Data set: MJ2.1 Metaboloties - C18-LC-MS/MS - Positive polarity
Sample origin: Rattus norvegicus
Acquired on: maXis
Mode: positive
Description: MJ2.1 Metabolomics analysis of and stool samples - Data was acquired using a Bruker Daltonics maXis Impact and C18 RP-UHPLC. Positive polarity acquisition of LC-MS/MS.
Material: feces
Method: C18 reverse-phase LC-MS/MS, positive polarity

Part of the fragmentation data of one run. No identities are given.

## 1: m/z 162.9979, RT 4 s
BEGIN PEAKS
{139.9821, 100}
{116.9661, 58}
{84.9598, 48}
{140.0296, 21}
{102.9702, 14}
{80.9451, 11}
{120.9808, 8}
{140.9828, 4}
{98.9558, 4}
{55.9348, 4}
{90.9478, 3}
{134.0121, 3}
{105.0336, 3}
{56.9653, 3}
{117.9795, 3}
{115.9699, 2}
{138.9854, 2}
{143.9970, 1}
{135.0075, 1}
{105.9346, 1}
{116.0020, 1}
{113.9642, 1}
{119.9749, 1}
END PEAKS

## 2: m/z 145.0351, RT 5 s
BEGIN PEAKS
{84.9598, 100}
{122.0192, 78}
{102.9702, 30}
{120.9808, 23}
{121.9662, 7}
{97.0076, 7}
{56.9652, 5}
{138.9915, 3}
{134.0126, 3}
{85.9630, 2}
{135.0077, 1}
{62.9295, 1}
{140.0296, 1}
{125.9861, 1}
END PEAKS

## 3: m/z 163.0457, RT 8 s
BEGIN PEAKS
{139.9821, 100}
{116.9660, 54}
{84.9598, 52}
{140.0298, 21}
{102.9702, 16}
{120.9808, 11}
{163.0459, 11}
{80.9451, 11}
{140.9823, 6}
{134.0128, 5}
{98.9557, 4}
{115.9697, 4}
{138.9863, 3}
{116.0019, 3}
{55.9348, 3}
{117.9663, 3}
{90.9477, 3}
{135.0074, 3}
{105.0336, 2}
{143.9965, 2}
{119.9748, 1}
{118.9673, 1}
{140.9723, 1}
{116.9974, 1}
{56.9652, 1}
{117.9798, 1}
END PEAKS

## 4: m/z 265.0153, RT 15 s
BEGIN PEAKS
{122.0713, 100}
{218.9839, 57}
{144.0478, 27}
{158.9966, 26}
{98.9753, 24}
{177.0072, 22}
{162.9915, 21}
{116.9859, 16}
{144.9809, 13}
{134.9966, 7}
{219.9849, 7}
{205.0021, 6}
{190.9888, 6}
{200.9728, 5}
{241.9996, 4}
{84.9598, 4}
{81.0449, 4}
{184.0581, 3}
{84.0809, 3}
{223.0128, 2}
{219.0184, 2}
{70.0655, 2}
{85.0285, 2}
{116.0705, 2}
{175.0537, 2}
{86.0966, 1}
{69.0339, 1}
{189.0076, 1}
END PEAKS

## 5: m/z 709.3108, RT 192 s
BEGIN PEAKS
{377.1710, 100}
{502.2555, 86}
{466.2340, 36}
{609.3243, 27}
{484.2439, 22}
{591.3170, 16}
{359.1602, 11}
{378.1744, 11}
{299.1381, 10}
{503.2581, 9}
{627.3399, 5}
{502.1866, 5}
{301.1535, 4}
{343.1646, 4}
{86.0965, 4}
{363.1569, 4}
{180.1022, 3}
{72.0812, 3}
{347.1606, 3}
{303.1700, 3}
{391.7508, 3}
{331.1911, 2}
{634.8961, 2}
{333.2599, 2}
{201.8578, 2}
{350.1734, 2}
{73.9057, 2}
{78.9999, 2}
END PEAKS

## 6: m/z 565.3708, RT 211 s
BEGIN PEAKS
{565.3732, 100}
{86.0968, 4}
{70.0657, 3}
{379.2457, 3}
{72.0811, 2}
{180.1031, 2}
{204.8407, 2}
{130.0867, 2}
{225.0433, 2}
{110.0718, 2}
{107.0854, 2}
{229.9352, 2}
END PEAKS

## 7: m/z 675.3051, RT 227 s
BEGIN PEAKS
{343.1654, 100}
{468.2499, 37}
{344.1716, 28}
{359.1592, 23}
{593.3295, 17}
{550.2219, 15}
{484.2454, 9}
{303.1702, 9}
{301.1533, 8}
{469.2519, 5}
{360.1635, 4}
{338.1238, 3}
{595.3539, 3}
{318.8889, 3}
{551.2277, 3}
{86.0962, 2}
{70.0653, 2}
{423.6877, 2}
{255.1762, 2}
{211.9613, 2}
{82.0262, 2}
END PEAKS

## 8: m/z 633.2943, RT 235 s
BEGIN PEAKS
{383.1278, 100}
{401.1389, 92}
{508.2115, 78}
{633.2966, 71}
{140.0682, 48}
{180.1024, 31}
{384.1304, 9}
{455.1878, 7}
{78.9714, 5}
END PEAKS

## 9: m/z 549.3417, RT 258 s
BEGIN PEAKS
{300.1824, 100}
{549.3405, 61}
{299.1747, 43}
{301.1883, 17}
{424.2593, 15}
{425.2666, 14}
{426.2744, 6}
{481.2470, 4}
{499.2590, 4}
{227.1546, 3}
{463.2361, 3}
{285.1580, 2}
{241.1703, 2}
{126.0925, 2}
{509.2315, 1}
END PEAKS

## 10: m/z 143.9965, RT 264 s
BEGIN PEAKS
{79.0180, 100}
{88.0232, 91}
{84.9598, 78}
{122.0192, 38}
{121.9661, 30}
{102.9702, 26}
{56.9652, 21}
{120.9808, 17}
{70.0128, 11}
{120.0236, 7}
{97.0284, 7}
{62.9294, 5}
{97.0076, 5}
{134.0125, 4}
{103.9555, 2}
{116.0019, 2}
{81.0145, 2}
{80.0160, 2}
{143.9971, 2}
{60.9581, 2}
{91.0276, 2}
END PEAKS

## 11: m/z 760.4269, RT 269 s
BEGIN PEAKS
{343.1655, 100}
{468.2488, 14}
{344.1682, 12}
{180.1015, 6}
{760.4253, 5}
{456.2499, 3}
{728.8878, 2}
{400.4684, 2}
{344.7340, 2}
{402.7254, 2}
{480.3371, 2}
{97.0817, 2}
END PEAKS

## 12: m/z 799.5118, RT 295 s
BEGIN PEAKS
{411.2506, 100}
{412.2535, 18}
{355.2631, 18}
{505.2404, 3}
END PEAKS

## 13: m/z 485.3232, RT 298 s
BEGIN PEAKS
{485.3294, 100}
{467.2754, 2}
{413.3056, 1}
{467.3235, 1}
{95.0857, 1}
{109.1011, 1}
{173.1321, 1}
{145.1012, 1}
{101.0597, 1}
{251.1796, 1}
{81.0702, 1}
{161.1330, 1}
{107.0856, 1}
END PEAKS

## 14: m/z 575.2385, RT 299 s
BEGIN PEAKS
{450.1546, 100}
{330.0970, 61}
{575.2390, 21}
{451.1584, 10}
{312.0853, 8}
{270.0753, 5}
{331.1002, 4}
{126.0912, 4}
{83.0856, 4}
{166.0865, 3}
{202.0860, 3}
{304.1178, 3}
{148.0754, 2}
{147.0439, 2}
{429.2022, 2}
{455.1807, 2}
{246.0764, 2}
{174.0916, 2}
{55.0546, 2}
END PEAKS

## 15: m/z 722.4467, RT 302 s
BEGIN PEAKS
{180.1017, 100}
{430.2696, 60}
{305.1853, 30}
{168.1019, 13}
{287.1749, 5}
{181.1045, 4}
{162.0905, 4}
{126.0917, 4}
{431.2723, 4}
{268.2714, 4}
{476.2203, 4}
{135.8699, 3}
{190.9499, 3}
END PEAKS

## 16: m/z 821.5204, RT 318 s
BEGIN PEAKS
{447.2415, 100}
{448.2447, 20}
{429.2308, 19}
{821.5226, 7}
{465.2506, 4}
{449.2466, 4}
{430.2357, 3}
{470.2553, 3}
{413.2705, 3}
END PEAKS

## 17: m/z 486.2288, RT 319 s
BEGIN PEAKS
{445.2036, 100}
{463.2140, 34}
{427.1917, 16}
{446.2068, 14}
{409.1817, 8}
{387.1612, 4}
{464.2172, 4}
{444.2018, 3}
{486.2285, 2}
{411.1640, 2}
{407.1661, 2}
{429.1723, 2}
{428.2000, 2}
{95.0854, 1}
{109.1008, 1}
{355.1328, 1}
{468.3187, 1}
{468.2186, 1}
{213.1623, 1}
{432.3176, 1}
{410.1844, 1}
{375.1622, 1}
{123.1167, 1}
{369.1462, 1}
END PEAKS

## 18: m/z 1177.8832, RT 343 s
BEGIN PEAKS
{357.2788, 100}
{339.2682, 11}
{358.2820, 10}
{375.2892, 7}
{215.1795, 5}
{321.2570, 4}
{195.1378, 4}
{135.1167, 4}
{221.1535, 3}
{247.1689, 3}
{243.2105, 3}
{175.1480, 3}
{149.1324, 3}
{161.1324, 3}
{275.1998, 2}
{229.1948, 2}
{189.1636, 2}
{261.1844, 2}
{147.1167, 2}
{81.0699, 2}
{95.0854, 2}
{121.1011, 2}
{163.1481, 2}
{201.1635, 2}
{181.1222, 2}
{203.1793, 2}
{109.1012, 2}
{167.1064, 2}
END PEAKS

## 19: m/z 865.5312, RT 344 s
BEGIN PEAKS
{80.9480, 100}
{473.2387, 66}
{437.2633, 36}
{82.9449, 20}
{474.2407, 11}
{473.3214, 11}
{435.2479, 10}
{438.2661, 6}
{475.2386, 6}
{415.2806, 4}
{475.3059, 3}
{471.2243, 2}
{413.2664, 2}
{436.2510, 2}
{472.3070, 2}
{637.3553, 1}
{474.3337, 1}
END PEAKS

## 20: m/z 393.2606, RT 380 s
BEGIN PEAKS
{393.2620, 100}
{149.0233, 20}
{150.0266, 12}
{90.0986, 3}
{126.0577, 3}
{93.0838, 3}
{131.0014, 3}
{71.0859, 3}
{83.1170, 3}
END PEAKS

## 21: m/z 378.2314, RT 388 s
BEGIN PEAKS
{337.2045, 100}
{355.2159, 51}
{319.1939, 27}
{243.0901, 15}
{338.2069, 10}
{261.1013, 7}
{356.2187, 7}
{378.2306, 3}
{80.9479, 3}
{192.9204, 2}
{56.9651, 2}
{64.9546, 1}
END PEAKS

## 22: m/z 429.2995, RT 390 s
BEGIN PEAKS
{215.1436, 100}
{411.3277, 99}
{121.1009, 96}
{95.0856, 89}
{145.1014, 72}
{151.0754, 70}
{393.2745, 69}
{71.0858, 69}
{149.0967, 68}
{157.1008, 64}
{159.1166, 62}
{107.0856, 59}
{81.0699, 57}
{69.0700, 57}
{109.1010, 56}
{83.0858, 55}
{101.1037, 51}
{57.0703, 49}
END PEAKS

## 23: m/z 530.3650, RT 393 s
BEGIN PEAKS
{530.3635, 100}
{325.1367, 6}
{453.2512, 6}
{51.9129, 4}
END PEAKS

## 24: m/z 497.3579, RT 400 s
BEGIN PEAKS
{433.2634, 100}
{451.2737, 84}
{415.2530, 26}
{434.2654, 15}
{455.3129, 14}
{452.2751, 11}
{456.3166, 8}
{397.2410, 6}
{345.2410, 3}
{207.0985, 2}
{476.5150, 2}
{290.2435, 2}
{218.8517, 2}
END PEAKS

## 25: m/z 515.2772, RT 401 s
BEGIN PEAKS
{469.2459, 100}
{415.2128, 87}
{433.2188, 87}
{451.2259, 35}
{413.2003, 34}
{450.2364, 26}
{432.2257, 24}
{359.1879, 23}
{203.0204, 10}
{140.0681, 10}
{434.2299, 9}
{341.1776, 9}
{411.1872, 9}
{357.1729, 9}
{339.1607, 9}
{474.2451, 8}
{470.2483, 7}
{442.5315, 5}
{165.1201, 5}
{337.1456, 5}
{272.2288, 5}
{54.9753, 4}
END PEAKS

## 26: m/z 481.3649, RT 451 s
BEGIN PEAKS
{481.3658, 100}
{191.1040, 11}
{329.2427, 9}
{313.2486, 5}
{447.0597, 1}
{92.8638, 1}
{330.2483, 1}
{323.2462, 1}
{195.9413, 1}
{173.8533, 1}
{50.0353, 1}
{52.0104, 1}
END PEAKS

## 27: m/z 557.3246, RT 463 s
BEGIN PEAKS
{457.2612, 100}
{455.2466, 36}
{475.2720, 15}
{493.2814, 12}
{458.2644, 12}
{367.3501, 3}
{218.0154, 3}
{105.9375, 3}
{237.0999, 3}
{53.0248, 2}
END PEAKS

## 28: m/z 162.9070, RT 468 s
BEGIN PEAKS
{105.0334, 100}
{122.0715, 20}
{123.0789, 17}
{113.9639, 13}
{116.9717, 11}
{121.9555, 11}
END PEAKS
